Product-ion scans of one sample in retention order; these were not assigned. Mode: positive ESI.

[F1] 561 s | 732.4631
97.0603 : 0.018
115.0729 : 0.017
117.0897 : 0.024
157.1216 : 0.020
177.1080 : 0.018
188.0960 : 0.018
233.1708 : 0.015
361.2130 : 0.015
380.2206 : 0.016
389.2480 : 0.015
411.2333 : 0.017
447.2717 : 0.016
449.2626 : 0.021
482.2745 : 0.014
600.8497 : 0.017
621.4009 : 0.016
651.4166 : 0.015
655.3821 : 0.015
673.4352 : 0.019
729.4526 : 0.014
729.7693 : 0.017
732.4626 : 1.000

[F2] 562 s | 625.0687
117.0888 : 0.053
133.0820 : 0.051
157.1201 : 0.032
175.1276 : 0.025
233.1685 : 0.036
319.1699 : 0.033
375.2285 : 0.025
388.2268 : 0.020
409.2586 : 0.020
447.2769 : 0.031
461.2728 : 0.021
463.2823 : 0.026
479.2780 : 0.038
493.2853 : 0.022
503.3146 : 0.033
505.3217 : 0.034
605.3768 : 0.021
609.3724 : 0.023
622.0114 : 0.107
623.0157 : 0.035
623.3643 : 0.037
625.0667 : 1.000

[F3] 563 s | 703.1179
99.0772 : 0.013
117.0862 : 0.019
133.0834 : 0.020
151.0840 : 0.014
157.1165 : 0.013
177.1120 : 0.019
349.1736 : 0.014
359.2151 : 0.016
403.2377 : 0.013
407.2122 : 0.013
410.2461 : 0.015
432.2555 : 0.013
447.2751 : 0.022
449.2634 : 0.015
507.3049 : 0.014
637.4069 : 0.013
648.7430 : 0.015
653.3932 : 0.014
654.4169 : 0.024
700.0908 : 0.018
701.4133 : 0.015
703.1177 : 1.000

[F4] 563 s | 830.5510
99.0797 : 0.012
117.0875 : 0.027
175.1270 : 0.019
233.1699 : 0.013
389.2375 : 0.014
390.2452 : 0.011
419.2503 : 0.010
505.3197 : 0.013
525.3412 : 0.011
593.3714 : 0.018
651.4156 : 0.012
709.4512 : 0.018
732.1211 : 0.010
737.4904 : 0.013
762.1501 : 0.010
774.8305 : 0.011
810.1784 : 0.016
810.5069 : 0.026
810.8495 : 0.011
827.5375 : 0.011
828.4886 : 0.013
830.5505 : 1.000

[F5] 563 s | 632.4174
115.0742 : 0.348
117.0884 : 0.756
133.0843 : 0.371
157.1176 : 0.333
173.0937 : 0.349
305.1533 : 0.438
313.1918 : 0.360
363.1954 : 0.430
380.2390 : 0.348
389.2427 : 1.000
396.2351 : 0.378
421.2357 : 0.356
425.2497 : 0.499
425.7567 : 0.397
447.2846 : 0.681
505.3239 : 0.332
541.3391 : 0.362
570.3482 : 0.348
610.7309 : 0.374
621.4125 : 0.360
629.3885 : 0.603
629.7310 : 0.399

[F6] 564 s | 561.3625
122.0627 : 0.073
133.0857 : 0.077
139.0770 : 0.079
144.0740 : 0.080
260.1437 : 0.072
315.1940 : 0.076
323.0956 : 0.073
347.2072 : 0.087
365.2060 : 0.069
380.2266 : 0.070
382.1906 : 0.069
389.2066 : 0.085
389.2437 : 0.177
401.2382 : 0.099
402.2559 : 0.076
429.2743 : 0.096
447.2866 : 0.125
454.2433 : 0.074
505.3266 : 0.085
558.8427 : 0.078
559.3700 : 0.125
561.3630 : 1.000

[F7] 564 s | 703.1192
87.0421 : 0.011
89.0563 : 0.015
117.0881 : 0.016
133.0829 : 0.025
144.0744 : 0.016
166.0844 : 0.017
361.2171 : 0.012
391.2264 : 0.016
405.2389 : 0.014
424.2605 : 0.012
461.2746 : 0.012
468.2815 : 0.016
490.8076 : 0.013
505.3165 : 0.017
570.3488 : 0.012
621.4020 : 0.011
648.4335 : 0.013
649.4019 : 0.011
681.4248 : 0.012
700.4308 : 0.021
700.7714 : 0.014
703.1199 : 1.000

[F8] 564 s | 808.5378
117.0882 : 0.008
144.0732 : 0.007
175.1316 : 0.007
233.1684 : 0.008
360.2014 : 0.007
387.2289 : 0.009
389.2418 : 0.010
390.2442 : 0.008
433.2701 : 0.011
447.2913 : 0.016
491.3070 : 0.010
505.3251 : 0.018
549.3499 : 0.019
563.3643 : 0.008
607.3826 : 0.009
621.4068 : 0.011
679.4521 : 0.009
723.4834 : 0.007
737.4791 : 0.007
766.4706 : 0.009
805.5084 : 0.008
808.5385 : 1.000

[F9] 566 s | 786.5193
115.0737 : 0.007
117.0883 : 0.013
157.1169 : 0.011
175.1291 : 0.008
186.1178 : 0.012
215.1397 : 0.014
233.1662 : 0.011
331.1995 : 0.010
389.2416 : 0.016
447.2804 : 0.024
505.3183 : 0.016
545.3411 : 0.008
563.3623 : 0.016
564.3643 : 0.012
621.3992 : 0.011
679.4443 : 0.008
732.4561 : 0.007
737.4809 : 0.008
766.1422 : 0.008
766.4861 : 0.010
766.8166 : 0.011
786.5210 : 1.000

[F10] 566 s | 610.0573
117.0865 : 0.013
157.1211 : 0.011
175.1266 : 0.018
215.1433 : 0.011
233.1663 : 0.011
275.1474 : 0.012
331.2045 : 0.013
333.1750 : 0.014
389.2417 : 0.033
391.2225 : 0.034
409.2545 : 0.012
410.2505 : 0.013
445.2676 : 0.013
447.2835 : 0.024
468.2792 : 0.014
482.3064 : 0.013
503.3021 : 0.011
505.3233 : 0.020
549.3578 : 0.012
563.3622 : 0.018
565.3458 : 0.012
610.0565 : 1.000

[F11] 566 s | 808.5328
115.0728 : 0.016
175.1283 : 0.013
186.1173 : 0.016
215.1416 : 0.015
375.2265 : 0.013
389.2480 : 0.013
447.2816 : 0.022
491.3157 : 0.014
505.3202 : 0.015
563.3666 : 0.013
723.4689 : 0.012
750.8130 : 0.010
751.1279 : 0.011
751.4677 : 0.012
752.1465 : 0.012
763.7976 : 0.011
766.1465 : 0.031
766.4819 : 0.027
766.8192 : 0.022
805.1649 : 0.016
805.5120 : 0.018
808.5331 : 1.000

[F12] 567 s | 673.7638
117.0878 : 0.019
133.0822 : 0.018
313.1894 : 0.012
347.1967 : 0.011
377.2101 : 0.013
389.2448 : 0.018
395.7443 : 0.017
403.2402 : 0.014
405.2318 : 0.014
435.2449 : 0.012
439.2708 : 0.015
447.2759 : 0.013
477.2865 : 0.018
521.3160 : 0.013
563.3377 : 0.020
637.3893 : 0.012
671.0677 : 0.023
671.4041 : 0.025
671.7447 : 0.016
671.9161 : 0.023
672.1644 : 0.029
673.7635 : 1.000

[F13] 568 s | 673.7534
87.0403 : 0.013
108.0812 : 0.015
133.0793 : 0.016
157.1188 : 0.013
177.1084 : 0.016
215.1320 : 0.014
316.1700 : 0.011
375.2237 : 0.013
389.2351 : 0.017
395.2337 : 0.017
425.2478 : 0.012
432.2534 : 0.012
439.2591 : 0.012
475.2789 : 0.011
505.3065 : 0.013
563.3468 : 0.018
593.3623 : 0.011
670.7261 : 0.014
671.0610 : 0.011
671.9022 : 0.016
672.1537 : 0.026
673.7534 : 1.000

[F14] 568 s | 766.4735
87.0400 : 0.014
89.0577 : 0.020
99.0773 : 0.019
108.0810 : 0.029
115.0704 : 0.021
117.0856 : 0.031
144.0724 : 0.014
151.0840 : 0.016
157.1152 : 0.017
177.1053 : 0.024
382.2055 : 0.015
393.1945 : 0.016
462.2661 : 0.016
491.2753 : 0.022
541.3215 : 0.016
706.7774 : 0.021
712.4319 : 0.016
719.4195 : 0.019
753.4651 : 0.015
763.4449 : 0.026
763.8001 : 0.017
766.4736 : 1.000

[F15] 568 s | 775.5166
115.0698 : 0.252
117.0863 : 0.563
175.1259 : 0.660
186.1165 : 0.244
233.1658 : 0.341
313.1841 : 0.340
331.1947 : 0.471
389.2351 : 0.742
390.2389 : 0.355
447.2750 : 1.000
448.2797 : 0.281
503.3010 : 0.197
505.3138 : 0.683
563.3558 : 0.762
619.3800 : 0.196
621.3916 : 0.772
622.3989 : 0.292
679.4321 : 0.638
680.4350 : 0.210
737.4745 : 0.413
738.4753 : 0.242
751.4615 : 0.285

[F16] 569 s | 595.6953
108.0769 : 0.014
115.0697 : 0.016
117.0840 : 0.026
255.1465 : 0.013
372.2229 : 0.014
380.2187 : 0.016
389.2280 : 0.027
409.2374 : 0.017
421.2173 : 0.014
447.2646 : 0.034
464.2607 : 0.016
475.2782 : 0.013
503.2847 : 0.015
504.2881 : 0.013
505.3060 : 0.038
507.2871 : 0.014
521.3098 : 0.016
545.3272 : 0.014
561.3162 : 0.016
562.3401 : 0.016
563.3447 : 0.019
595.6949 : 1.000

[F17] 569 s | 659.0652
108.0791 : 0.017
115.0694 : 0.015
117.0842 : 0.018
133.0801 : 0.020
175.1228 : 0.015
233.1590 : 0.012
349.1587 : 0.015
410.2281 : 0.016
419.2322 : 0.023
424.2444 : 0.012
447.2648 : 0.026
475.2771 : 0.014
490.2754 : 0.016
497.2790 : 0.018
505.3004 : 0.012
579.3326 : 0.015
581.3115 : 0.015
653.4131 : 0.014
656.3752 : 0.028
656.7045 : 0.013
656.8804 : 0.012
659.0655 : 1.000

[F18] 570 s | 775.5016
115.0680 : 0.218
117.0834 : 0.724
175.1233 : 0.417
186.1106 : 0.258
233.1618 : 0.350
313.1801 : 0.397
331.1859 : 0.380
389.2279 : 0.865
447.2662 : 1.000
448.2686 : 0.241
505.3041 : 0.853
506.3093 : 0.213
563.3411 : 0.769
621.3784 : 0.654
622.3807 : 0.283
679.4211 : 0.501
680.4257 : 0.218
737.4547 : 0.450
738.4542 : 0.259
751.4459 : 0.270
751.7823 : 0.401
752.1161 : 0.233

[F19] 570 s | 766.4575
87.0363 : 0.024
99.0749 : 0.030
108.0768 : 0.026
115.0682 : 0.027
117.0838 : 0.053
157.1127 : 0.017
166.1144 : 0.018
173.0853 : 0.020
175.1213 : 0.033
233.1599 : 0.035
396.2176 : 0.018
439.2498 : 0.019
440.2379 : 0.021
446.2538 : 0.018
512.7848 : 0.022
673.3999 : 0.018
712.1071 : 0.019
722.0916 : 0.020
722.4340 : 0.024
722.7634 : 0.022
763.4548 : 0.018
766.4594 : 1.000

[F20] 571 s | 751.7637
115.0655 : 0.015
117.0803 : 0.019
133.0749 : 0.019
144.0664 : 0.015
173.0889 : 0.015
177.0977 : 0.013
405.2090 : 0.024
410.2246 : 0.016
421.2003 : 0.014
431.2171 : 0.013
433.2354 : 0.016
462.2516 : 0.020
469.2440 : 0.015
490.2654 : 0.014
541.3035 : 0.015
697.3841 : 0.013
697.7220 : 0.014
713.3658 : 0.014
748.0851 : 0.014
748.7476 : 0.015
749.4236 : 0.023
751.7640 : 1.000

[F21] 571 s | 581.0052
115.0650 : 0.020
117.0802 : 0.018
175.1154 : 0.042
255.1335 : 0.020
331.1780 : 0.022
365.1923 : 0.018
366.2003 : 0.018
389.2132 : 0.045
395.7154 : 0.022
406.2169 : 0.019
419.2234 : 0.019
425.2424 : 0.019
429.2368 : 0.018
447.2543 : 0.037
448.2571 : 0.021
452.7390 : 0.018
453.2522 : 0.026
503.2765 : 0.021
506.2999 : 0.018
578.3249 : 0.020
579.2994 : 0.045
581.0046 : 1.000

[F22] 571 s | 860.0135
99.0715 : 0.013
117.0803 : 0.011
157.1129 : 0.009
175.1209 : 0.010
205.1248 : 0.012
233.1566 : 0.015
389.2163 : 0.012
419.2271 : 0.009
448.2515 : 0.009
563.3268 : 0.020
593.3401 : 0.014
608.3600 : 0.014
621.3608 : 0.022
651.3740 : 0.010
652.3661 : 0.011
679.3956 : 0.016
815.1436 : 0.010
815.4653 : 0.019
826.4710 : 0.011
858.1215 : 0.012
858.4929 : 0.022
860.0135 : 1.000

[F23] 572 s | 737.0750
99.0707 : 0.014
115.0618 : 0.025
133.0730 : 0.019
177.0910 : 0.012
233.1501 : 0.013
329.1515 : 0.011
338.1614 : 0.011
419.2186 : 0.012
425.2126 : 0.012
447.2451 : 0.011
454.2363 : 0.011
475.2419 : 0.012
477.2526 : 0.017
490.2616 : 0.012
505.2792 : 0.011
505.7643 : 0.010
683.0494 : 0.019
688.3852 : 0.014
694.0659 : 0.011
709.3885 : 0.011
734.3929 : 0.011
737.0765 : 1.000

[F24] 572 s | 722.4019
177.0955 : 0.014
233.1483 : 0.012
305.1192 : 0.011
391.1917 : 0.012
403.1974 : 0.012
410.2104 : 0.012
417.2108 : 0.012
419.2097 : 0.013
425.2092 : 0.015
463.2351 : 0.018
483.2498 : 0.015
595.2997 : 0.012
668.0309 : 0.012
673.7139 : 0.021
674.0459 : 0.013
675.6883 : 0.012
711.3718 : 0.011
719.3715 : 0.015
720.0502 : 0.013
720.0990 : 0.015
720.3851 : 0.018
722.4012 : 1.000

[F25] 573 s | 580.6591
184.8678 : 0.023
186.1085 : 0.015
273.1422 : 0.017
313.1647 : 0.015
331.1701 : 0.021
353.1937 : 0.016
380.1976 : 0.022
389.2153 : 0.024
395.2044 : 0.019
409.2254 : 0.021
417.2014 : 0.016
447.2467 : 0.032
504.2559 : 0.015
505.2893 : 0.023
550.3026 : 0.015
574.0120 : 0.016
575.3163 : 0.016
578.8738 : 0.016
580.6585 : 1.000

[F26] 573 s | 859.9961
117.0784 : 0.015
201.1139 : 0.014
313.1635 : 0.013
361.1761 : 0.012
389.2078 : 0.019
419.2112 : 0.017
477.2577 : 0.016
505.2817 : 0.013
535.2811 : 0.014
679.3841 : 0.013
722.4104 : 0.014
736.7520 : 0.014
768.7693 : 0.012
800.4419 : 0.013
800.7770 : 0.011
801.2949 : 0.011
801.4462 : 0.013
814.7770 : 0.023
815.1155 : 0.028
815.4543 : 0.012
858.4782 : 0.028
859.9973 : 1.000

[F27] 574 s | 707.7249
99.0677 : 0.011
108.0743 : 0.013
117.0762 : 0.017
133.0710 : 0.017
389.2110 : 0.012
405.2018 : 0.015
432.2239 : 0.011
439.2356 : 0.012
439.7300 : 0.011
461.2351 : 0.013
535.2772 : 0.013
563.3133 : 0.012
565.3008 : 0.013
579.3089 : 0.010
658.6892 : 0.019
659.0307 : 0.018
659.3679 : 0.014
688.0440 : 0.012
704.6994 : 0.015
705.0377 : 0.019
705.7196 : 0.013
707.7250 : 1.000

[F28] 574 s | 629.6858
108.0747 : 0.013
115.0617 : 0.021
117.0780 : 0.020
175.1145 : 0.014
333.1531 : 0.025
389.2077 : 0.042
391.1853 : 0.017
435.2088 : 0.014
447.2427 : 0.027
448.2487 : 0.014
491.2563 : 0.014
493.2451 : 0.013
497.2631 : 0.016
505.2804 : 0.017
507.2594 : 0.017
564.3169 : 0.014
623.3305 : 0.012
627.8344 : 0.061
628.0882 : 0.083
629.6843 : 1.000

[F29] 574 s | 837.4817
115.0632 : 0.013
117.0773 : 0.016
186.1037 : 0.008
331.1706 : 0.012
371.2028 : 0.008
389.2102 : 0.009
447.2431 : 0.014
491.2632 : 0.009
505.2804 : 0.013
549.3001 : 0.009
607.3342 : 0.011
621.3600 : 0.010
665.3672 : 0.015
722.4016 : 0.010
723.4092 : 0.013
724.4175 : 0.009
785.7528 : 0.010
786.0845 : 0.009
815.1108 : 0.013
815.4382 : 0.011
834.4511 : 0.011
837.4820 : 1.000

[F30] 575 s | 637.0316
117.0776 : 0.764
133.0697 : 0.641
319.1380 : 1.000
371.1989 : 0.399
377.1730 : 0.618
380.2029 : 0.507
389.2073 : 0.766
390.2112 : 0.405
403.2057 : 0.568
432.2172 : 0.768
432.7207 : 0.473
433.2263 : 0.427
447.2436 : 0.641
461.2377 : 0.536
490.2612 : 0.618
493.2375 : 0.436
505.2797 : 0.447
519.2734 : 0.448
563.3131 : 0.385
609.3152 : 0.448
634.0074 : 0.405
634.3438 : 0.624

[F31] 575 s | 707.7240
87.0345 : 0.011
89.0494 : 0.009
205.1211 : 0.009
333.1478 : 0.012
361.1761 : 0.012
374.1845 : 0.010
375.1919 : 0.009
395.2028 : 0.012
403.1997 : 0.008
447.2415 : 0.012
449.2197 : 0.016
477.2462 : 0.012
490.2514 : 0.010
509.2322 : 0.011
563.3073 : 0.011
658.6916 : 0.011
659.0250 : 0.009
675.8589 : 0.009
695.3724 : 0.009
704.6997 : 0.010
705.6987 : 0.011
707.7233 : 1.000

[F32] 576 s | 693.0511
117.0784 : 0.014
157.1032 : 0.011
333.1539 : 0.014
347.1623 : 0.012
359.1828 : 0.013
393.1624 : 0.012
417.2161 : 0.015
419.2115 : 0.013
447.2392 : 0.014
449.2173 : 0.012
453.2373 : 0.014
463.2371 : 0.012
477.2477 : 0.013
519.2751 : 0.016
644.3557 : 0.018
644.6829 : 0.012
645.0209 : 0.013
690.0313 : 0.015
690.3784 : 0.032
690.6987 : 0.018
691.0286 : 0.020
693.0500 : 1.000

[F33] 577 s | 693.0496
115.0624 : 0.012
117.0770 : 0.019
133.0704 : 0.014
173.0776 : 0.008
330.1666 : 0.008
347.1648 : 0.009
361.1794 : 0.010
388.2012 : 0.010
395.7079 : 0.008
405.1973 : 0.011
419.2162 : 0.010
435.2058 : 0.009
445.2188 : 0.010
449.2217 : 0.010
468.2534 : 0.009
535.2811 : 0.009
593.3196 : 0.008
621.3427 : 0.009
651.3607 : 0.014
673.3729 : 0.009
690.3661 : 0.019
693.0504 : 1.000

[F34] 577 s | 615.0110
108.0745 : 0.011
115.0620 : 0.010
133.0713 : 0.010
185.0975 : 0.010
195.1009 : 0.009
313.1573 : 0.010
314.1750 : 0.010
333.1506 : 0.010
361.1797 : 0.010
380.2026 : 0.010
389.2077 : 0.020
391.1859 : 0.009
405.1976 : 0.016
431.2215 : 0.010
447.2423 : 0.029
463.2342 : 0.013
503.2550 : 0.011
505.2793 : 0.033
506.2805 : 0.010
563.3104 : 0.024
613.3321 : 0.011
615.0096 : 1.000

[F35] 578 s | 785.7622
117.0789 : 0.016
133.0726 : 0.023
144.0603 : 0.024
175.1114 : 0.017
360.1824 : 0.017
462.2303 : 0.017
475.2522 : 0.015
651.3483 : 0.018
693.0458 : 0.026
707.7142 : 0.020
725.3772 : 0.018
726.4072 : 0.019
726.7596 : 0.020
731.3828 : 0.016
732.0605 : 0.019
737.0664 : 0.017
737.4093 : 0.047
738.7127 : 0.016
739.3984 : 0.017
769.4065 : 0.016
783.4213 : 0.025
785.7640 : 1.000

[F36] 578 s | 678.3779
117.0784 : 0.019
137.0924 : 0.017
157.1051 : 0.017
333.1501 : 0.016
361.1736 : 0.016
389.2060 : 0.017
417.2166 : 0.024
435.2068 : 0.016
439.2324 : 0.017
446.2358 : 0.020
447.2434 : 0.016
461.2202 : 0.016
629.6898 : 0.023
630.0181 : 0.033
675.3586 : 0.062
675.6084 : 0.026
675.6971 : 0.019
675.8633 : 0.024
676.0229 : 0.022
676.1063 : 0.040
676.3641 : 0.026
678.3765 : 1.000

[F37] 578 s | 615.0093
108.0735 : 0.011
115.0615 : 0.011
117.0779 : 0.019
186.1017 : 0.010
255.1313 : 0.015
359.1784 : 0.011
389.2046 : 0.032
400.2160 : 0.011
405.2026 : 0.017
417.2180 : 0.011
438.2384 : 0.014
445.2281 : 0.011
446.2352 : 0.013
447.2426 : 0.031
448.2401 : 0.012
475.2537 : 0.018
504.7758 : 0.010
505.2774 : 0.021
549.2955 : 0.013
563.3138 : 0.016
613.0737 : 0.016
615.0095 : 1.000

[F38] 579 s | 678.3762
117.0777 : 0.014
157.1054 : 0.011
177.0931 : 0.013
388.2043 : 0.016
389.2092 : 0.013
405.2033 : 0.014
410.2068 : 0.016
417.2200 : 0.013
419.2140 : 0.018
447.2404 : 0.012
463.2339 : 0.012
468.2430 : 0.011
479.2299 : 0.011
507.2622 : 0.014
629.6688 : 0.013
675.3546 : 0.026
675.6125 : 0.022
675.6882 : 0.012
675.8607 : 0.023
676.1088 : 0.019
676.3596 : 0.015
678.3752 : 1.000

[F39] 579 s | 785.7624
79.0540 : 0.026
117.0760 : 0.024
133.0713 : 0.043
144.0618 : 0.029
382.1768 : 0.025
403.2097 : 0.021
418.7159 : 0.020
461.2224 : 0.030
483.7449 : 0.026
535.2656 : 0.023
658.3522 : 0.021
692.7048 : 0.020
722.3811 : 0.019
731.3870 : 0.032
731.7288 : 0.028
737.4013 : 0.031
741.4116 : 0.038
741.7415 : 0.025
742.0854 : 0.022
742.4079 : 0.039
783.0922 : 0.021
785.7629 : 1.000

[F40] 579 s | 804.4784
99.0690 : 0.285
115.0617 : 0.353
117.0770 : 0.731
175.1127 : 0.555
186.1026 : 0.347
233.1488 : 0.546
313.1622 : 0.363
389.2062 : 1.000
447.2419 : 0.820
505.2758 : 0.993
506.2789 : 0.320
563.3118 : 0.750
564.3146 : 0.289
621.3481 : 0.520
622.3504 : 0.320
679.3831 : 0.605
737.4182 : 0.516
756.0815 : 0.324
756.7527 : 0.313
795.4533 : 0.385
800.7726 : 0.421
801.1068 : 0.639

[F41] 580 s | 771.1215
99.0893 : 0.014
389.2051 : 0.012
391.1998 : 0.012
490.2777 : 0.014
505.2958 : 0.016
513.2722 : 0.012
526.8078 : 0.012
527.2909 : 0.014
570.3229 : 0.012
623.3539 : 0.012
637.3572 : 0.012
693.7307 : 0.013
695.4107 : 0.017
707.4205 : 0.017
707.7485 : 0.017
717.0770 : 0.013
722.0978 : 0.014
722.4194 : 0.022
722.7626 : 0.012
756.4307 : 0.012
769.5891 : 0.012
771.1229 : 1.000

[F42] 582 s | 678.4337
99.0784 : 0.007
117.0862 : 0.007
157.1158 : 0.010
175.1294 : 0.009
177.1095 : 0.007
197.1048 : 0.009
363.1961 : 0.007
367.2110 : 0.007
374.2224 : 0.007
389.2390 : 0.008
409.2487 : 0.007
447.2804 : 0.018
454.2675 : 0.008
483.2896 : 0.012
491.3069 : 0.007
505.3212 : 0.011
563.3614 : 0.011
621.4022 : 0.011
653.3913 : 0.007
675.6699 : 0.009
675.9072 : 0.009
678.4336 : 1.000

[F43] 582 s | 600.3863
108.0826 : 0.010
117.0888 : 0.021
233.1701 : 0.012
255.1533 : 0.011
331.2046 : 0.013
351.7141 : 0.012
361.2061 : 0.019
380.7312 : 0.013
389.2400 : 0.020
395.2362 : 0.012
405.2368 : 0.013
419.2498 : 0.022
429.2680 : 0.013
447.2815 : 0.033
477.2856 : 0.019
482.2999 : 0.015
505.3200 : 0.013
535.3346 : 0.010
569.3720 : 0.011
593.3721 : 0.013
595.4724 : 0.010
600.3865 : 1.000

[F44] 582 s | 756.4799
87.0403 : 0.011
115.0722 : 0.010
117.0867 : 0.011
133.0800 : 0.016
151.0805 : 0.017
157.1164 : 0.011
166.0842 : 0.010
375.2110 : 0.013
433.2274 : 0.017
445.2699 : 0.010
449.2622 : 0.011
468.2816 : 0.010
490.2906 : 0.010
507.2938 : 0.011
556.3323 : 0.010
665.4343 : 0.011
678.4340 : 0.011
693.1395 : 0.012
712.4361 : 0.010
741.4567 : 0.014
753.4778 : 0.010
756.4810 : 1.000

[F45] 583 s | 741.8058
361.2127 : 0.010
377.2081 : 0.009
388.2399 : 0.009
396.2278 : 0.009
410.2355 : 0.012
421.2306 : 0.009
461.2718 : 0.013
475.2845 : 0.010
497.3055 : 0.011
535.3233 : 0.009
541.3246 : 0.010
579.3588 : 0.010
688.1016 : 0.008
692.7739 : 0.027
693.1091 : 0.016
693.4431 : 0.018
695.4394 : 0.010
711.4286 : 0.011
722.1125 : 0.010
739.4615 : 0.011
740.1129 : 0.009
741.8066 : 1.000

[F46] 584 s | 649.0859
108.0822 : 0.012
115.0706 : 0.019
117.0874 : 0.021
175.1266 : 0.018
313.1877 : 0.010
371.2244 : 0.013
375.2195 : 0.011
389.2407 : 0.033
405.2316 : 0.015
409.2596 : 0.010
424.2630 : 0.013
447.2828 : 0.029
449.2654 : 0.010
463.2796 : 0.015
475.2939 : 0.011
493.2855 : 0.012
505.3196 : 0.013
549.3491 : 0.010
621.4029 : 0.021
631.3865 : 0.015
646.3982 : 0.010
649.0837 : 1.000

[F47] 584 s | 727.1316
117.0878 : 0.011
133.0826 : 0.014
157.1163 : 0.013
177.1109 : 0.010
233.1725 : 0.010
357.2137 : 0.011
377.2065 : 0.012
391.2180 : 0.013
396.7349 : 0.012
410.2451 : 0.014
417.2492 : 0.015
439.2651 : 0.024
446.2810 : 0.011
483.2852 : 0.011
504.3197 : 0.016
548.3504 : 0.013
678.4308 : 0.024
678.7654 : 0.025
709.4531 : 0.011
724.7802 : 0.013
725.4424 : 0.010
727.1318 : 1.000

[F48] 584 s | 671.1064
115.0722 : 0.548
117.0877 : 0.594
305.1506 : 0.495
313.1892 : 0.458
331.1997 : 0.548
363.1896 : 0.771
389.2417 : 0.703
396.2283 : 0.340
421.2285 : 0.358
425.2490 : 0.473
425.7539 : 0.524
432.2556 : 0.365
447.2816 : 0.760
454.2691 : 0.697
483.2920 : 0.513
505.3189 : 0.357
537.3070 : 0.388
648.7520 : 0.586
649.0837 : 1.000
649.4201 : 0.796
668.4187 : 0.407
669.4155 : 0.402

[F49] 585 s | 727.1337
115.0726 : 0.010
374.2249 : 0.009
410.2452 : 0.013
446.2713 : 0.010
446.7758 : 0.008
453.2818 : 0.008
461.2754 : 0.017
464.2831 : 0.008
483.7932 : 0.013
512.3131 : 0.009
526.3315 : 0.011
562.3425 : 0.010
623.3828 : 0.010
665.4271 : 0.008
678.4334 : 0.014
678.7697 : 0.009
681.4219 : 0.010
695.4388 : 0.010
711.4332 : 0.009
724.1101 : 0.013
725.4489 : 0.008
727.1346 : 1.000

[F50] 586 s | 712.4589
108.0820 : 0.013
115.0743 : 0.015
117.0896 : 0.022
157.1158 : 0.014
374.7157 : 0.013
419.2494 : 0.013
439.2668 : 0.012
446.2734 : 0.017
453.2771 : 0.017
475.2915 : 0.015
477.2901 : 0.013
497.3046 : 0.014
505.3169 : 0.013
577.3541 : 0.013
663.4277 : 0.013
663.7606 : 0.024
664.0979 : 0.037
664.4284 : 0.019
709.4492 : 0.019
709.9576 : 0.019
710.2216 : 0.019
712.4581 : 1.000

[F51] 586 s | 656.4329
133.0813 : 0.551
151.0805 : 0.485
175.1303 : 0.462
197.1098 : 0.484
233.1691 : 0.472
319.1643 : 0.474
371.2348 : 0.512
377.2028 : 0.597
380.2351 : 0.522
389.2419 : 0.651
403.2377 : 0.455
409.2589 : 0.491
429.2711 : 0.439
432.2572 : 0.605
432.7601 : 0.511
447.2825 : 1.000
461.2753 : 0.960
505.3224 : 0.718
621.4014 : 0.531
634.0735 : 0.515
634.4050 : 0.721
653.6563 : 0.562

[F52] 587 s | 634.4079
115.0726 : 0.017
117.0877 : 0.022
133.0820 : 0.014
175.1258 : 0.017
313.1903 : 0.015
388.2304 : 0.023
389.2389 : 0.022
391.2156 : 0.018
405.2288 : 0.025
409.2540 : 0.016
431.2658 : 0.013
447.2795 : 0.022
449.2640 : 0.016
463.2749 : 0.014
505.3210 : 0.023
563.3549 : 0.014
621.3953 : 0.018
631.3892 : 0.026
631.6383 : 0.042
631.8884 : 0.032
632.1352 : 0.020
634.4066 : 1.000

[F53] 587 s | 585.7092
117.0847 : 0.022
175.1274 : 0.015
233.1678 : 0.022
351.2085 : 0.016
373.2278 : 0.015
380.2346 : 0.016
389.2359 : 0.025
433.2612 : 0.028
438.2661 : 0.016
447.2762 : 0.019
505.3233 : 0.015
563.3603 : 0.021
583.8618 : 0.014
584.1170 : 0.024
585.7094 : 1.000

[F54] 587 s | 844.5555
115.0697 : 0.008
117.0873 : 0.014
175.1286 : 0.013
186.1175 : 0.013
233.1656 : 0.015
313.1883 : 0.009
389.2421 : 0.017
390.2446 : 0.012
447.2821 : 0.027
505.3197 : 0.028
563.3609 : 0.011
621.3974 : 0.013
622.4059 : 0.009
679.4373 : 0.010
737.4820 : 0.017
790.1707 : 0.016
790.4934 : 0.022
790.8326 : 0.021
795.5225 : 0.015
841.8868 : 0.019
842.2222 : 0.018
844.5560 : 1.000

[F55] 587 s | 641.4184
115.0719 : 0.541
117.0886 : 1.000
133.0804 : 0.571
177.1060 : 0.597
313.1922 : 0.604
333.1784 : 0.621
342.2089 : 0.535
352.2012 : 0.538
371.2277 : 0.580
381.2217 : 0.609
389.2358 : 0.788
391.2161 : 0.595
409.2510 : 0.553
410.2431 : 0.774
438.2724 : 0.853
439.2613 : 0.698
439.7668 : 0.595
447.2787 : 0.930
468.2863 : 0.762
497.2991 : 0.862
505.3223 : 0.768
639.3894 : 0.547

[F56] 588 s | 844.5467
117.0860 : 0.015
175.1268 : 0.009
186.1143 : 0.009
233.1665 : 0.011
389.2324 : 0.017
447.2743 : 0.018
448.2766 : 0.008
505.3152 : 0.015
563.3521 : 0.020
564.3557 : 0.010
621.3934 : 0.014
622.4008 : 0.008
679.4351 : 0.019
680.4312 : 0.008
737.4705 : 0.011
738.4730 : 0.012
790.1548 : 0.022
790.4890 : 0.028
790.8220 : 0.018
819.5035 : 0.008
841.8777 : 0.013
844.5467 : 1.000

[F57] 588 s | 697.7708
87.0416 : 0.018
99.0761 : 0.010
117.0854 : 0.013
347.1902 : 0.012
388.2250 : 0.015
391.2112 : 0.014
395.7402 : 0.011
419.2412 : 0.014
424.2443 : 0.013
446.2617 : 0.015
446.7555 : 0.011
449.2500 : 0.013
463.2718 : 0.011
477.2810 : 0.012
511.3111 : 0.011
648.7388 : 0.015
649.0755 : 0.019
649.4030 : 0.016
649.7386 : 0.013
679.4323 : 0.018
695.4344 : 0.014
697.7714 : 1.000

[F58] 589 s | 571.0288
157.1153 : 0.018
175.1268 : 0.019
313.1912 : 0.011
314.1943 : 0.013
331.1936 : 0.020
389.2387 : 0.013
409.2477 : 0.013
433.2608 : 0.013
438.2662 : 0.012
447.2746 : 0.046
467.2856 : 0.013
496.3076 : 0.014
505.3128 : 0.023
561.3381 : 0.013
563.3528 : 0.027
564.3527 : 0.016
569.3415 : 0.019
571.0284 : 1.000

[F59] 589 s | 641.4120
117.0857 : 0.469
175.1268 : 0.376
195.1160 : 0.362
313.1823 : 0.531
331.1937 : 0.475
333.1717 : 0.541
381.7174 : 0.407
389.2349 : 1.000
391.2148 : 0.527
409.2476 : 0.494
410.2394 : 0.744
438.2679 : 0.517
447.2721 : 0.866
449.2504 : 0.492
487.3052 : 0.368
497.3011 : 0.509
505.3145 : 0.542
526.3193 : 0.475
563.3530 : 0.399
564.3549 : 0.412
619.3892 : 0.530
619.7260 : 0.369

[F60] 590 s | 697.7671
115.0701 : 0.009
117.0862 : 0.011
133.0806 : 0.010
175.1237 : 0.012
177.1047 : 0.010
381.2210 : 0.009
389.2327 : 0.009
396.2216 : 0.010
424.7516 : 0.010
433.2552 : 0.008
446.2649 : 0.009
461.7647 : 0.009
490.2804 : 0.010
507.2834 : 0.009
563.3502 : 0.009
565.3328 : 0.009
619.3702 : 0.009
637.3817 : 0.013
651.3994 : 0.014
678.4162 : 0.009
695.4278 : 0.009
697.7665 : 1.000

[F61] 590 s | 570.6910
99.0774 : 0.016
117.0857 : 0.016
215.1396 : 0.016
273.1617 : 0.013
313.1774 : 0.027
322.1848 : 0.014
331.1949 : 0.022
380.2202 : 0.023
389.2300 : 0.052
408.2477 : 0.014
438.7649 : 0.015
447.2731 : 0.041
448.2822 : 0.018
487.3110 : 0.014
505.3079 : 0.037
563.3506 : 0.025
570.6896 : 1.000

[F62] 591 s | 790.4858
117.0889 : 0.017
133.0818 : 0.017
144.0658 : 0.027
319.1574 : 0.015
393.1866 : 0.015
411.2258 : 0.020
418.2379 : 0.017
556.3138 : 0.017
695.4250 : 0.021
697.4311 : 0.017
712.0966 : 0.015
712.4370 : 0.026
736.7829 : 0.020
741.7839 : 0.023
742.1228 : 0.016
760.8013 : 0.023
767.4771 : 0.015
769.4521 : 0.020
775.4786 : 0.020
785.4506 : 0.017
787.8007 : 0.015
790.4878 : 1.000

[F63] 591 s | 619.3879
115.0694 : 0.011
117.0871 : 0.011
137.1038 : 0.008
175.1240 : 0.008
366.7155 : 0.008
389.2333 : 0.016
395.2319 : 0.009
409.2495 : 0.011
424.2540 : 0.012
447.2730 : 0.026
453.2719 : 0.012
454.2740 : 0.008
477.2810 : 0.021
477.9663 : 0.009
482.2905 : 0.014
482.7962 : 0.009
505.3109 : 0.016
506.3130 : 0.009
535.3217 : 0.014
563.3560 : 0.012
593.3574 : 0.015
619.3881 : 1.000

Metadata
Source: Mus musculus
Acquired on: maXis
Sample: material: feces; treatment: pHMO in drinking water; time: day after treatment: d13; method: C18 reverse phase, positive ESI LC-MS/MS; treatment stage: Post-treatment
Accession: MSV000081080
